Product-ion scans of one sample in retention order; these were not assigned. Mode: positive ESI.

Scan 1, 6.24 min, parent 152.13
strong (>30%): 134.990
medium (5-30%): 133.976 110.945 125.060 108.922
weak (<5%): 107.909

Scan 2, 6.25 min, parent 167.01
strong (>30%): 110.981 148.912
medium (5-30%): 149.962 140.040
weak (<5%): 121.000 98.915 125.123

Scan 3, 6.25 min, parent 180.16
strong (>30%): 162.046 151.966 163.126 137.102
medium (5-30%): 120.089 152.930 95.032 87.961 98.008 58.049
weak (<5%): 135.859 124.110

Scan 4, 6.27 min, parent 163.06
strong (>30%): 120.950
medium (5-30%): 106.984 121.968 116.996 135.012 120.053 144.899 91.046 135.851
weak (<5%): 151.153

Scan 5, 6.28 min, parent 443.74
strong (>30%): 435.284 427.114
medium (5-30%): 351.706 426.177 334.260 346.322 185.040 424.949 232.104 399.049 421.274 157.085 347.167 428.047 271.305 406.302 240.897 359.340 263.235 330.284

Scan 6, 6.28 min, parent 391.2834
strong (>30%): 149.815 280.015 149.086 151.033 385.226 280.893
medium (5-30%): 167.924 262.715 313.160 133.924 266.169 168.898 376.165 167.154 244.080 156.956 223.031 200.877

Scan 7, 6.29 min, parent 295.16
strong (>30%): 135.931
medium (5-30%): 277.066 217.005 277.961 219.017 280.205 266.986 121.070 226.118 195.144 180.851 238.802
weak (<5%): 271.870 251.829 172.983

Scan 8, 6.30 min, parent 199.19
strong (>30%): 157.918 181.056
medium (5-30%): 163.184 129.136 82.930 97.012 95.862 112.061 108.130 126.130
weak (<5%): 122.050 111.095 86.008

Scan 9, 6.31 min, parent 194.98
strong (>30%): 153.913
medium (5-30%): 135.002 176.954 133.026 138.015 88.943 166.104 163.073 153.084
weak (<5%): 151.099

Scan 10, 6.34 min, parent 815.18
strong (>30%): 815.182 588.363 750.251 312.333
medium (5-30%): 440.191 808.609 616.391 758.333
weak (<5%): 735.167

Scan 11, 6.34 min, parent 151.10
strong (>30%): 88.910 132.948
medium (5-30%): 107.022 123.118 133.958
weak (<5%): 108.938

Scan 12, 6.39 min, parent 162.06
strong (>30%): 119.866
medium (5-30%): 119.030 137.987

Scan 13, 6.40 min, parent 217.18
strong (>30%): 172.923 199.036 155.004 127.046
medium (5-30%): 185.057 171.001 144.874 144.029 82.903 130.101 174.978 175.914 129.012 117.125 167.084 157.089 120.952 189.084 190.177
weak (<5%): 94.922 89.956 174.205 196.093

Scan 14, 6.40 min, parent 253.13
strong (>30%): 235.045
medium (5-30%): 197.221 207.045 216.950 102.936 236.169 146.993
weak (<5%): 132.997

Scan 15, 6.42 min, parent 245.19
strong (>30%): 85.903 199.118 187.138
medium (5-30%): 227.011 132.156 222.061 228.104
weak (<5%): 203.835

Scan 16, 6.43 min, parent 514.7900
strong (>30%): 470.179 505.589 424.013 434.817 496.204 450.741
medium (5-30%): 426.466 506.675 365.139 456.061 448.720 398.036 470.769 302.283 471.398 331.284 185.128 217.129 161.082 497.362 390.374 366.949 187.135
weak (<5%): 303.048 480.039

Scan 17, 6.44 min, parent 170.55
strong (>30%): 88.963
medium (5-30%): 152.045 153.001 98.106

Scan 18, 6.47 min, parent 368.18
strong (>30%): 203.055 350.057
medium (5-30%): 175.093 358.715 361.783 301.731 346.986 348.239 327.318 351.210 199.934 157.148 166.022 306.247
weak (<5%): 279.131 171.078 340.136

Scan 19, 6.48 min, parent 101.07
strong (>30%): 82.885 58.925 72.899
medium (5-30%): 74.008 85.911 79.983 56.073

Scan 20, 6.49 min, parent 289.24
strong (>30%): 247.851
medium (5-30%): 253.201 283.311 270.836 271.337 245.189 133.147 220.176 107.143 174.100 257.837 135.094 239.150 242.993 129.155 229.162 158.042 202.926

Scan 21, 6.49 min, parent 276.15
strong (>30%): 234.996 258.182
medium (5-30%): 240.901 230.210 223.015 247.142 166.098 234.092 258.748 218.134 214.035 194.085 238.768 136.123 95.041
weak (<5%): 220.277 217.035 240.111

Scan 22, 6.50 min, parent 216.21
strong (>30%): 174.963 197.901 171.075 199.066
medium (5-30%): 188.822 206.994 169.985 148.016 159.104 156.137 143.133 137.145 167.993 176.205
weak (<5%): 132.111

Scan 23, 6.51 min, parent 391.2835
strong (>30%): 148.911 149.985 166.971 279.995
medium (5-30%): 279.102 167.908 261.073 261.841 386.074 374.289

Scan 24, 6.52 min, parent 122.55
strong (>30%): 94.980 101.951 80.900
medium (5-30%): 81.906 106.901 105.039 103.873 88.035

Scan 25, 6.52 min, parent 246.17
strong (>30%): 186.998
medium (5-30%): 229.067
weak (<5%): 228.079

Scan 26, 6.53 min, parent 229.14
strong (>30%): 211.026 187.915
medium (5-30%): 147.026 128.878 193.191 151.030 220.193 136.895 183.213 154.858 130.165 207.236 163.069 181.988
weak (<5%): 83.095

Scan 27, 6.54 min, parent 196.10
strong (>30%): 154.890 179.160 178.135 160.949
medium (5-30%): 153.988 83.886 149.909 151.037 83.027 164.133 172.848 153.083 136.135 137.907 81.002 119.001 168.197 175.217 112.127 167.131 89.993 95.004
weak (<5%): 89.088 139.004 133.054

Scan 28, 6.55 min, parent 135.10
strong (>30%): 88.865 116.989

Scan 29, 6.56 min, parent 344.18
strong (>30%): 326.080 212.982
medium (5-30%): 334.902 184.923 229.282 335.741 327.085 196.076 309.263 171.048 302.934 175.012 284.080
weak (<5%): 338.293 308.163

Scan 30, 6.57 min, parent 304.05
strong (>30%): 262.932 285.960 287.181
medium (5-30%): 152.008 297.820 206.044 167.086 185.068 281.195 232.991 182.928 269.068 165.958 133.175 251.122 207.114 128.853 283.200 168.107
weak (<5%): 244.881 285.206 147.114 219.051

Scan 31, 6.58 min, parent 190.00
strong (>30%): 148.871 171.972
medium (5-30%): 173.040 181.041 154.112 144.833 162.037 167.034 148.066 145.922 171.186
weak (<5%): 103.901

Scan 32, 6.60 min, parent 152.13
strong (>30%): 134.890
medium (5-30%): 110.926 130.894 133.918 89.968 109.954 125.100 124.049

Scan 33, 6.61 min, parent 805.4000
strong (>30%): 787.314 761.508 561.264 562.150 475.346 796.470
medium (5-30%): 763.477 492.272 675.217 383.255 692.632 734.225 250.148 567.428 405.337 615.281 299.979 465.898 698.081 724.864 730.276 695.386 544.443 613.214 457.262 577.287 639.297 482.364

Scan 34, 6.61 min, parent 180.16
strong (>30%): 162.040 111.075 121.152 163.108 165.156 139.007 152.061
medium (5-30%): 89.984 103.937 153.068 144.112 88.987 56.912 111.972 137.058 123.956

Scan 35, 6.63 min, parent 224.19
strong (>30%): 179.015 182.848 178.033
medium (5-30%): 164.975 207.153 161.076 155.997 176.986 209.117 206.110 187.819 197.083
weak (<5%): 120.963 93.109 90.021 189.136

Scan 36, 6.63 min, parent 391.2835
strong (>30%): 261.033 384.249 149.084 375.297 213.105 149.814
medium (5-30%): 376.439 293.351 246.987 233.130 370.925 289.196 280.953 365.076 167.947 279.191 296.115 363.150 387.048 196.241 335.142 150.891 357.311 219.165 357.994 270.299 167.020 304.057 127.057 123.120 185.054 238.177 300.121 277.345 336.760 321.201

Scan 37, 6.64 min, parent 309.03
strong (>30%): 262.997 267.804 291.218 300.248
medium (5-30%): 303.847 299.688 187.052 244.793 264.056 273.305 273.999 233.255 281.147 262.167 201.036 211.952 213.029 309.027 202.203 182.998 268.823
weak (<5%): 251.196 292.149 271.993 276.788 164.987

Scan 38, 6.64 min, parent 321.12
strong (>30%): 303.204 279.720 275.152 261.043 191.055
medium (5-30%): 156.081 302.702 290.837 314.946 276.973 284.957 220.762 242.171 99.923 200.775 312.004 263.053 238.977 313.235 288.980 300.203 227.165 304.088 143.007 273.786 237.068
weak (<5%): 148.873 310.200

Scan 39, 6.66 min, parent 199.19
strong (>30%): 157.923
medium (5-30%): 180.999 163.166 96.956 156.881 190.074 111.069 84.017 82.875 107.915 97.894 168.791
weak (<5%): 68.991

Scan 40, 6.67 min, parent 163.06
strong (>30%): 120.935
medium (5-30%): 91.047 106.997 144.856 73.027 116.982 119.895 139.851
weak (<5%): 138.829 88.983

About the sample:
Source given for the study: sea water
MS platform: TSQ Vantage (Thermo Scientific)
Sample: setting: coastal bay, surface water; method: reverse phase LC, TSQ Vantage SRM, ESI; material: surface seawater
Project: MetaboLights MTBLS293 - GNPS Metabolites from surface seawater collected in Narragansett Bay
